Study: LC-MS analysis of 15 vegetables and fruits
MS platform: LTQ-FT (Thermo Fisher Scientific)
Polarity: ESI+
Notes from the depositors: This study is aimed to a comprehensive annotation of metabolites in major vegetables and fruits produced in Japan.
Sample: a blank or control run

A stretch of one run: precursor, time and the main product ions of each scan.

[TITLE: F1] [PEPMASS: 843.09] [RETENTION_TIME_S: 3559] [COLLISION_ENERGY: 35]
n mass INTENSITY
1 814.52 1000
2 657.19 773
3 843.43 538
4 806.84 418
5 801.19 313
6 777.80 187
$$$$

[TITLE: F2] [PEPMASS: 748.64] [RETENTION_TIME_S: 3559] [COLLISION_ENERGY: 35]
n mass INTENSITY
1 726.90 1000
2 748.41 917
3 732.13 450
4 730.53 428
5 689.08 384
6 406.92 376
7 721.55 376
8 484.51 274
9 651.04 198
10 697.42 155
11 704.71 154
12 269.04 151
13 707.14 144
14 572.01 133
15 495.57 132
16 731.48 110
17 712.05 99
18 710.25 88
$$$$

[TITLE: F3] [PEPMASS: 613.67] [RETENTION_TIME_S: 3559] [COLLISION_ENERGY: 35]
n mass INTENSITY
1 595.26 1000
2 455.14 677
3 596.17 588
4 570.57 424
5 308.23 397
6 306.70 368
7 305.30 356
8 473.46 326
9 567.13 288
10 415.48 278
11 213.81 272
12 307.57 244
13 250.08 213
14 371.54 211
15 553.55 208
16 558.68 206
17 597.64 193
18 397.14 181
19 349.22 178
20 507.41 169
21 309.06 159
22 577.08 158
23 549.23 148
24 577.85 122
25 176.71 122
26 539.30 104
27 275.95 103
28 333.04 97
29 509.52 96
30 315.81 85
31 567.86 67
32 356.13 61
33 198.84 55
$$$$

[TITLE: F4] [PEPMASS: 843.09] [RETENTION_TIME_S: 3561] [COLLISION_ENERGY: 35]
n mass INTENSITY
1 781.28 1000
2 802.49 655
3 775.97 597
4 671.54 580
5 313.11 517
6 608.06 369
7 254.66 335
8 824.39 234
9 744.76 218
$$$$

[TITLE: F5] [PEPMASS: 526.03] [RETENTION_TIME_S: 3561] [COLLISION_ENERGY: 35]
n mass INTENSITY
1 507.50 1000
2 385.18 987
3 509.30 985
4 367.14 680
5 327.06 661
6 508.29 476
7 238.30 331
8 484.76 296
9 483.84 272
10 517.04 229
11 498.41 202
12 185.06 197
13 310.95 197
14 437.17 188
15 205.15 188
16 265.30 186
17 479.80 186
18 494.05 182
19 175.01 177
20 177.12 166
21 333.68 159
22 296.88 159
23 467.29 143
24 500.88 143
25 421.46 137
26 396.91 134
27 429.00 113
28 307.97 105
29 365.63 105
30 259.34 102
31 445.44 102
32 399.92 102
33 178.76 101
34 423.24 98
35 218.21 96
36 221.13 95
$$$$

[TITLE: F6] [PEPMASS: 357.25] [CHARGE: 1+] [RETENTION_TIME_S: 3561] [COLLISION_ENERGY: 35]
n mass INTENSITY
1 339.24 1000
2 321.15 123
3 315.72 85
4 311.27 24
5 245.21 22
6 316.32 21
7 340.21 20
8 209.29 18
9 213.17 17
10 312.75 17
11 283.08 16
12 147.00 15
13 257.09 14
14 322.29 14
15 175.18 13
16 241.21 12
17 295.05 12
18 170.91 11
19 263.30 11
$$$$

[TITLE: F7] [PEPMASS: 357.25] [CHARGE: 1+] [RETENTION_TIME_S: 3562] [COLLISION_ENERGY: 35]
n mass INTENSITY
1 341.08 1000
2 323.13 106
3 344.04 70
4 317.58 61
5 313.05 48
6 342.07 46
7 350.44 32
8 251.22 28
9 207.10 27
10 318.30 24
11 267.28 24
12 284.91 24
13 299.31 24
14 255.17 21
15 120.86 21
16 328.08 20
17 328.89 20
18 145.24 18
19 335.68 18
20 275.14 17
21 211.85 17
22 288.06 16
23 305.17 15
24 343.33 15
25 270.74 14
26 331.07 14
27 345.66 13
28 245.06 13
29 226.12 13
30 146.97 13
31 301.22 13
32 294.48 12
33 303.22 12
34 184.02 12
35 286.88 11
36 296.16 11
$$$$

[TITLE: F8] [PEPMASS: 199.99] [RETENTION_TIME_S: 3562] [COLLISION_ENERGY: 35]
n mass INTENSITY
1 158.86 1000
2 182.97 625
3 165.11 242
4 182.00 214
5 146.99 129
6 96.89 85
7 84.88 81
8 164.29 37
9 97.99 35
10 80.95 35
11 191.02 31
12 107.97 30
13 163.26 26
14 95.87 26
15 93.80 25
16 81.83 24
17 68.91 24
18 82.84 23
19 120.94 22
20 114.09 21
21 83.82 19
22 92.92 19
23 78.83 18
24 111.88 17
25 121.94 17
26 176.80 16
27 100.98 16
28 106.84 15
29 157.10 15
30 70.93 14
31 138.91 13
32 71.91 12
33 136.06 12
34 99.72 11
35 115.91 11
36 110.86 10
$$$$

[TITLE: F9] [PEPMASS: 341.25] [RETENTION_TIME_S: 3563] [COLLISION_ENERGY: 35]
n mass INTENSITY
1 323.20 1000
2 283.20 40
3 304.99 39
4 146.99 35
5 120.99 34
6 247.21 34
7 244.98 30
8 135.10 25
9 295.07 23
10 299.09 22
11 109.07 21
12 323.82 19
13 187.02 18
14 313.32 18
15 287.21 16
16 174.92 16
17 149.14 15
18 177.06 14
19 213.05 14
20 122.90 13
21 189.17 13
22 159.03 12
23 303.21 12
24 233.35 12
25 288.09 11
26 160.87 11
27 209.02 11
28 228.20 11
29 133.02 11
30 151.01 11
31 163.01 11
$$$$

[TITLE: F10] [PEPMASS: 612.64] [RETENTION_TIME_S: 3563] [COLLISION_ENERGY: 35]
n mass INTENSITY
1 305.41 1000
2 594.96 446
3 558.22 367
4 336.64 307
5 510.90 287
6 593.98 280
7 403.03 192
8 470.96 188
9 533.80 188
10 577.64 181
11 595.56 169
12 588.64 164
13 566.40 160
14 532.95 156
15 515.86 151
16 576.83 148
17 603.53 140
18 426.22 137
19 567.36 135
20 537.87 135
21 437.04 130
22 575.74 130
23 483.55 130
24 281.12 122
25 524.51 117
26 379.41 96
27 471.93 91
28 480.30 91
29 521.81 85
30 569.09 81
31 349.31 79
32 468.25 76
33 322.94 66
34 512.15 61
35 570.76 61
36 367.14 56
$$$$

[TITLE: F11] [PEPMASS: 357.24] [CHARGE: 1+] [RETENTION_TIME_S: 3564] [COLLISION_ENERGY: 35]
n mass INTENSITY
1 339.22 1000
2 321.24 124
3 315.79 69
4 263.18 28
5 269.06 20
6 148.97 19
7 245.16 18
8 336.27 17
9 311.24 17
10 227.10 16
11 152.98 12
12 283.05 12
13 180.94 12
14 170.93 11
15 112.75 11
16 340.14 10
17 232.77 10
18 213.03 10
$$$$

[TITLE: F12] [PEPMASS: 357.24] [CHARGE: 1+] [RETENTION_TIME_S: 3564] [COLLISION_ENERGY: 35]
n mass INTENSITY
1 341.22 1000
2 323.21 181
3 251.21 54
4 305.20 53
5 149.18 41
6 344.15 36
7 345.38 35
8 255.25 30
9 327.24 29
10 312.99 29
11 259.23 27
12 349.79 24
13 245.26 23
14 343.43 22
15 247.23 21
16 163.23 20
17 104.97 20
18 310.20 19
19 261.05 19
20 283.02 17
21 328.25 17
22 134.78 17
23 318.14 16
24 275.81 15
25 306.27 15
26 270.77 14
27 226.10 14
28 197.16 14
29 265.33 14
30 238.85 14
31 172.80 13
32 289.25 11
33 320.37 11
34 257.24 11
35 146.78 11
36 331.98 10
$$$$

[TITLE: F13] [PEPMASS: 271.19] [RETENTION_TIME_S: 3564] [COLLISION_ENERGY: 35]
n mass INTENSITY
1 253.11 1000
2 147.02 206
3 229.02 101
4 271.12 84
5 211.09 62
6 157.02 51
7 155.01 51
8 235.14 37
9 215.16 33
10 94.94 32
11 134.97 32
12 132.88 31
13 229.81 30
14 175.07 29
15 207.16 27
16 213.02 27
17 169.05 26
18 173.05 26
19 120.94 25
20 109.07 23
21 197.05 23
22 201.23 22
23 239.05 22
24 224.99 20
25 227.16 20
26 177.00 19
27 243.13 19
28 247.46 19
29 188.94 18
30 160.88 18
31 253.80 17
32 209.24 17
33 180.95 15
34 118.95 15
35 159.15 15
36 96.78 14
$$$$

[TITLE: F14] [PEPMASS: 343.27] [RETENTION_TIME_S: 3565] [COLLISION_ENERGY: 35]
n mass INTENSITY
1 325.20 1000
2 307.12 35
3 283.15 18
4 301.27 16
5 170.91 13
6 311.19 12
7 247.27 10
$$$$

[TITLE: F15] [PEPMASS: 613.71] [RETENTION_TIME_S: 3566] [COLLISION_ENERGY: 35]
n mass INTENSITY
1 307.17 1000
2 596.10 917
3 455.09 907
4 595.03 769
5 576.98 604
6 613.51 521
7 397.27 497
8 308.17 397
9 566.41 385
10 305.29 308
11 306.32 300
12 349.13 241
13 478.49 214
14 176.97 183
15 527.06 183
16 317.23 173
17 517.21 162
18 557.15 157
19 281.25 153
20 265.04 147
21 414.14 146
22 522.99 143
23 403.36 125
24 510.31 116
25 578.29 114
26 509.51 111
27 530.15 107
28 205.15 106
29 479.30 104
30 556.10 95
31 324.03 90
32 569.20 88
33 415.31 79
34 555.47 79
35 239.17 78
36 585.98 74
$$$$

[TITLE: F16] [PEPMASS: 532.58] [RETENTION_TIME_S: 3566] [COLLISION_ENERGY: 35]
n mass INTENSITY
1 515.23 1000
2 282.31 985
3 283.48 329
4 504.36 271
5 532.80 197
6 497.56 151
7 513.81 148
8 473.01 143
9 280.28 105
10 505.39 96
11 486.11 89
12 271.09 80
13 502.93 77
14 378.61 74
15 476.33 74
16 495.99 74
17 490.90 63
18 419.15 61
19 489.30 58
20 435.65 55
21 461.39 51
22 473.79 49
23 485.33 45
24 343.09 40
25 488.38 39
26 464.32 35
27 420.01 32
28 515.85 30
29 416.21 28
30 185.32 27
31 511.92 22
32 392.86 22
33 487.29 22
34 186.36 16
35 492.67 16
36 417.63 16
$$$$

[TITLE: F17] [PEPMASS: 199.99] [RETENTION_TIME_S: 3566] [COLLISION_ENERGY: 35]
n mass INTENSITY
1 158.91 1000
2 182.99 793
3 181.99 296
4 164.98 214
5 147.05 139
6 84.94 96
7 82.96 42
8 96.91 32
9 112.03 29
10 121.89 28
11 106.93 28
12 68.87 26
13 163.73 24
14 93.83 24
15 80.85 22
16 94.88 22
17 111.05 22
18 129.09 21
19 139.94 21
20 96.05 21
21 157.24 19
22 100.00 18
23 84.05 18
24 121.03 17
25 114.43 16
26 70.90 15
27 107.92 14
28 176.97 14
29 97.98 14
30 69.98 13
31 108.96 11
$$$$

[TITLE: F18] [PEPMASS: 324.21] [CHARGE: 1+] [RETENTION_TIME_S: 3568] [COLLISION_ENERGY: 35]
n mass INTENSITY
1 268.14 1000
2 212.04 27
3 306.12 25
$$$$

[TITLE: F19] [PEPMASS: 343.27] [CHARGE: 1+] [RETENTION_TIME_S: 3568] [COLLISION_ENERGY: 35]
n mass INTENSITY
1 325.22 1000
2 307.25 32
3 301.40 16
4 297.00 13
5 108.99 12
6 343.07 11
7 265.39 10
8 247.21 10
$$$$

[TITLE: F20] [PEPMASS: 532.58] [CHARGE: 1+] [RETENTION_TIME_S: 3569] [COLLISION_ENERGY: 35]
n mass INTENSITY
1 282.39 1000
2 281.78 403
3 514.47 398
4 515.33 318
5 532.62 216
6 469.08 197
7 406.47 179
8 353.49 119
9 320.26 97
10 326.70 94
11 456.85 84
12 470.77 81
13 290.09 80
14 309.39 79
15 368.86 77
16 489.34 73
17 254.30 71
18 485.99 71
19 267.27 71
20 512.40 66
21 371.44 52
22 496.24 50
23 283.45 44
24 258.21 44
25 182.18 40
26 231.83 36
27 168.90 32
28 496.93 31
29 245.62 24
$$$$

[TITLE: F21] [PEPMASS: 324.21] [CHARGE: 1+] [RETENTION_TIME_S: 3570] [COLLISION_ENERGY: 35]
n mass INTENSITY
1 268.07 1000
2 212.04 28
3 306.23 16
$$$$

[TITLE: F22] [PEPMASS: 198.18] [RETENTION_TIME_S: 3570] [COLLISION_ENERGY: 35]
n mass INTENSITY
1 96.93 1000
2 82.84 935
3 120.98 662
4 80.86 629
5 94.94 547
6 106.93 501
7 92.85 356
8 68.88 355
9 99.95 346
10 110.93 325
11 113.98 299
12 180.13 219
13 78.94 205
14 85.81 195
15 128.01 195
16 66.92 189
17 162.98 160
18 156.03 151
19 71.83 142
20 85.00 129
21 124.95 127
22 181.22 125
23 109.02 125
24 142.07 120
25 134.95 118
26 70.86 107
27 123.92 99
28 95.95 97
29 122.94 83
30 139.08 68
31 138.26 64
32 170.09 57
33 109.93 53
34 106.02 34
35 104.88 33
36 156.78 32
$$$$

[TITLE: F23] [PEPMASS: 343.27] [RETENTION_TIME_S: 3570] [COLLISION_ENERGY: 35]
n mass INTENSITY
1 325.28 1000
2 307.21 46
3 301.55 20
4 247.16 20
5 243.17 11
$$$$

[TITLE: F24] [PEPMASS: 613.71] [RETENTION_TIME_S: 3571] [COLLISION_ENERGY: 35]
n mass INTENSITY
1 613.46 1000
2 594.95 946
3 569.74 757
4 596.01 729
5 597.47 638
6 415.13 408
7 367.22 378
8 371.27 350
9 271.83 340
10 577.42 316
11 306.14 310
12 381.33 249
13 593.07 230
14 473.33 224
15 441.40 218
16 177.15 208
17 567.52 204
18 455.12 200
19 568.27 194
20 586.75 190
21 500.85 180
22 308.73 171
23 307.04 167
24 525.05 147
25 351.07 145
26 354.92 130
27 298.07 125
28 479.24 124
29 451.56 119
30 504.73 112
31 297.20 106
32 585.78 100
33 411.08 94
34 539.33 92
35 536.54 85
36 264.93 81
$$$$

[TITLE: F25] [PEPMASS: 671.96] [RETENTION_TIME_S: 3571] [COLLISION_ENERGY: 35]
n mass INTENSITY
1 653.19 1000
2 531.09 601
3 625.87 511
4 567.33 481
5 635.35 346
6 643.66 338
7 556.99 322
8 200.94 269
9 489.22 265
10 456.26 257
11 454.76 243
12 611.58 234
13 385.14 233
14 457.00 229
15 309.30 208
16 411.38 194
17 634.16 189
18 471.30 175
19 513.22 162
20 542.05 149
21 204.86 147
22 348.41 143
23 636.00 129
24 654.07 101
25 638.89 95
26 648.59 95
27 630.47 87
28 480.60 81
29 537.35 67
30 472.87 60
$$$$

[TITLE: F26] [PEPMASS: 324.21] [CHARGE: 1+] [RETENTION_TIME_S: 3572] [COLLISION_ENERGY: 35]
n mass INTENSITY
1 268.07 1000
2 212.04 25
$$$$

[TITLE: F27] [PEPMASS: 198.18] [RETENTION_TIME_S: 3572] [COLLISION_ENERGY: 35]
n mass INTENSITY
1 82.82 1000
2 96.98 931
3 94.96 554
4 121.03 548
5 68.90 495
6 80.87 441
7 106.89 433
8 92.94 400
9 110.97 392
10 99.98 333
11 128.08 302
12 113.98 284
13 85.91 248
14 180.11 230
15 124.97 192
16 78.89 188
17 66.86 152
18 156.09 150
19 71.83 141
20 108.91 130
21 135.00 108
22 124.19 101
23 163.11 97
24 137.99 87
25 70.88 85
26 142.08 82
27 138.98 73
28 123.07 72
29 96.23 70
30 84.83 65
31 136.86 53
32 105.86 36
33 109.90 34
34 181.23 33
35 170.08 32
36 90.90 31
$$$$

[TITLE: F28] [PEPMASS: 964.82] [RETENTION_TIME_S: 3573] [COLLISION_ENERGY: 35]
n mass INTENSITY
1 903.22 1000
2 944.86 929
3 945.70 849
4 955.47 681
5 964.69 461
6 928.64 261
7 860.69 212
8 699.82 182
$$$$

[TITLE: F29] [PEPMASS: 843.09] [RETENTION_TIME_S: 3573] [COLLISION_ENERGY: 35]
n mass INTENSITY
1 824.81 1000
2 796.33 856
3 767.54 762
4 676.31 746
5 824.20 667
6 680.14 632
7 805.98 542
8 313.29 371
9 314.29 341
10 395.03 302
11 806.68 258
12 825.60 234
$$$$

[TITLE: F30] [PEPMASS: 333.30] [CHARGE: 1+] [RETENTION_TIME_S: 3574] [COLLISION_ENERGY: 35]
n mass INTENSITY
1 192.89 1000
2 287.11 986
3 315.14 844
4 116.89 363
5 198.57 266
6 141.01 192
7 305.21 158
8 297.48 135
9 257.05 125
10 139.07 121
11 256.39 114
12 100.97 109
13 174.89 104
14 333.52 101
15 237.09 94
16 316.02 88
17 273.35 84
18 108.68 76
19 151.08 74
20 247.27 71
21 291.95 62
22 118.94 60
23 269.15 56
24 238.99 50
25 288.04 49
26 250.75 49
27 303.06 48
28 275.37 46
29 240.13 45
30 284.11 44
31 156.08 39
32 324.11 39
33 221.17 38
34 302.03 37
35 223.04 36
36 204.81 36
$$$$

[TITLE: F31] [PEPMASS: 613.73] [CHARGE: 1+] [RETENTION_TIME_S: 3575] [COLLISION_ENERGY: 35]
n mass INTENSITY
1 307.36 1000
2 305.51 796
3 595.60 715
4 415.43 408
5 586.21 347
6 579.02 342
7 306.38 330
8 308.46 311
9 613.76 294
10 456.91 269
11 486.31 229
12 473.41 206
13 349.53 173
14 454.96 163
15 581.19 146
16 580.34 138
17 531.61 133
18 495.29 127
19 456.29 122
20 519.26 121
21 596.43 117
22 427.28 117
23 599.55 116
24 421.40 112
25 265.24 112
26 446.30 107
27 477.51 101
28 397.07 91
29 467.29 91
30 509.39 91
31 239.33 86
32 604.36 85
33 568.31 82
34 587.74 81
35 249.13 81
36 465.06 76
$$$$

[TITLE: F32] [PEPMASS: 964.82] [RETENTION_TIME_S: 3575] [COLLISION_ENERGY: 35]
n mass INTENSITY
1 946.55 1000
2 830.17 892
3 964.80 862
4 892.59 605
5 927.97 601
6 934.17 490
7 839.04 312
$$$$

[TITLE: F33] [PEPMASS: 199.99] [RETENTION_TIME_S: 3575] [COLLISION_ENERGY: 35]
n mass INTENSITY
1 158.92 1000
2 183.08 944
3 182.01 361
4 165.12 323
5 147.05 167
6 84.89 141
7 158.26 41
8 82.91 39
9 81.89 37
10 110.95 36
11 164.04 35
12 93.95 35
13 98.02 34
14 96.91 28
15 122.02 28
16 83.99 27
17 94.97 26
18 125.96 24
19 80.90 24
20 106.98 23
21 116.15 19
22 98.94 18
23 112.07 18
24 156.99 17
25 171.14 17
26 128.22 15
27 99.91 14
28 69.99 13
29 121.00 12
30 130.31 11
31 163.36 11
32 93.11 11
33 114.00 11
34 76.84 10
35 115.12 10
36 172.12 10
$$$$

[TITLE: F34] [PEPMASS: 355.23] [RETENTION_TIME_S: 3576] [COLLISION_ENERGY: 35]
n mass INTENSITY
1 337.15 1000
2 313.73 455
3 319.23 60
4 331.75 50
5 327.35 47
6 309.31 43
7 297.16 39
8 295.29 28
9 243.09 26
10 282.33 26
11 301.28 20
12 338.05 19
13 300.15 17
14 310.33 16
15 261.40 15
16 195.17 15
17 314.58 14
18 254.95 14
19 190.97 14
20 245.33 12
21 187.05 12
22 345.87 11
23 225.08 10
$$$$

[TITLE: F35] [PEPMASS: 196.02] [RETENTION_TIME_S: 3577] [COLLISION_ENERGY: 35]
n mass INTENSITY
1 154.82 1000
2 138.98 348
3 175.30 332
4 178.04 208
5 138.03 137
6 136.07 96
7 179.11 86
8 134.03 85
9 184.27 80
10 89.87 56
11 151.07 56
12 186.81 52
13 196.30 48
14 152.13 47
15 111.81 39
16 94.95 39
17 121.00 37
18 180.11 31
19 80.73 28
20 167.78 24
21 176.25 21
22 169.12 19
23 188.33 18
24 97.55 18
25 84.08 18
26 126.00 16
27 128.00 14
28 125.01 14
29 81.83 13
30 93.87 13
31 166.79 12
32 149.08 10
$$$$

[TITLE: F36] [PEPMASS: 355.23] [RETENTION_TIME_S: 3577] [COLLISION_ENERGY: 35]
n mass INTENSITY
1 337.19 1000
2 313.78 623
3 331.65 135
4 319.22 79
5 327.12 79
6 309.19 70
7 266.95 44
8 282.36 37
9 295.08 32
10 273.68 24
11 260.52 21
12 326.05 20
13 243.15 18
14 224.99 16
15 308.18 15
16 130.94 14
17 170.94 13
18 249.30 13
19 191.05 13
20 297.19 12
21 311.14 12
22 172.84 11
23 310.18 11
24 334.47 10
$$$$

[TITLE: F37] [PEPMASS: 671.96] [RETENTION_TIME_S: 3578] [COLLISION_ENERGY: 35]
n mass INTENSITY
1 663.05 1000
2 625.92 673
3 654.26 578
4 235.14 562
5 653.56 523
6 415.14 469
7 567.09 416
8 454.84 369
9 652.63 349
10 513.34 318
11 309.22 306
12 473.16 293
13 568.93 292
14 349.02 284
15 655.14 283
16 630.55 249
17 454.07 236
18 626.66 219
19 397.15 197
20 643.20 186
21 395.39 186
22 469.93 164
23 410.88 163
24 425.69 153
25 440.47 141
26 425.09 131
27 292.01 131
28 571.62 131
29 644.49 131
30 369.29 120
31 459.48 120
32 365.47 119
33 619.92 65
$$$$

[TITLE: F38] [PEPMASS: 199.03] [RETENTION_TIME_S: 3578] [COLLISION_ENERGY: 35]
n mass INTENSITY
1 157.88 1000
2 96.86 741
3 82.96 575
4 106.93 557
5 110.94 394
6 120.89 364
7 80.93 357
8 94.86 331
9 181.07 330
10 68.81 325
11 92.92 291
12 99.85 278
13 114.01 223
14 78.94 210
15 157.19 159
16 134.98 158
17 163.03 152
18 66.96 151
19 84.08 141
20 95.87 135
21 85.96 131
22 128.03 128
23 124.92 124
24 170.91 123
25 97.90 119
26 156.04 114
27 81.96 112
28 108.97 107
29 180.40 102
30 71.93 98
31 70.95 81
32 115.08 79
33 94.19 77
34 73.80 66
35 122.14 64
36 84.86 62
$$$$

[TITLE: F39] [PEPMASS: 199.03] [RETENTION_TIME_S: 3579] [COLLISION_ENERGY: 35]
n mass INTENSITY
1 96.92 1000
2 157.85 959
3 180.94 835
4 82.92 818
5 110.95 600
6 68.79 574
7 80.90 571
8 106.88 563
9 121.01 523
10 92.85 464
11 94.90 361
12 163.05 309
13 113.98 303
14 71.93 286
15 99.94 264
16 85.86 230
17 83.82 230
18 128.06 198
19 124.97 193
20 78.81 178
21 97.93 171
22 110.04 170
23 108.96 157
24 66.88 153
25 107.96 136
26 164.03 130
27 81.96 125
28 95.90 119
29 155.95 119
30 70.97 114
31 138.96 109
32 142.17 108
33 125.98 94
34 84.87 87
35 135.15 86
36 171.06 85
$$$$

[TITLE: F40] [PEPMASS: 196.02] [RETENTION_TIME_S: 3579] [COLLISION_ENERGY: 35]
n mass INTENSITY
1 154.85 1000
2 139.03 629
3 177.91 465
4 184.11 192
5 175.40 158
6 137.95 129
7 134.13 128
8 135.79 93
9 151.84 89
10 132.99 85
11 150.19 83
12 152.91 78
13 153.81 78
14 89.98 77
15 94.90 76
16 97.84 73
17 137.04 68
18 181.27 67
19 107.89 55
20 168.74 51
21 97.11 50
22 119.19 49
23 159.59 45
24 186.88 45
25 161.06 39
26 139.95 39
27 80.97 37
28 149.05 37
29 195.74 36
30 110.96 36
31 166.06 22
32 66.75 21
33 84.09 18
34 107.01 16
35 110.05 15
36 166.95 14
$$$$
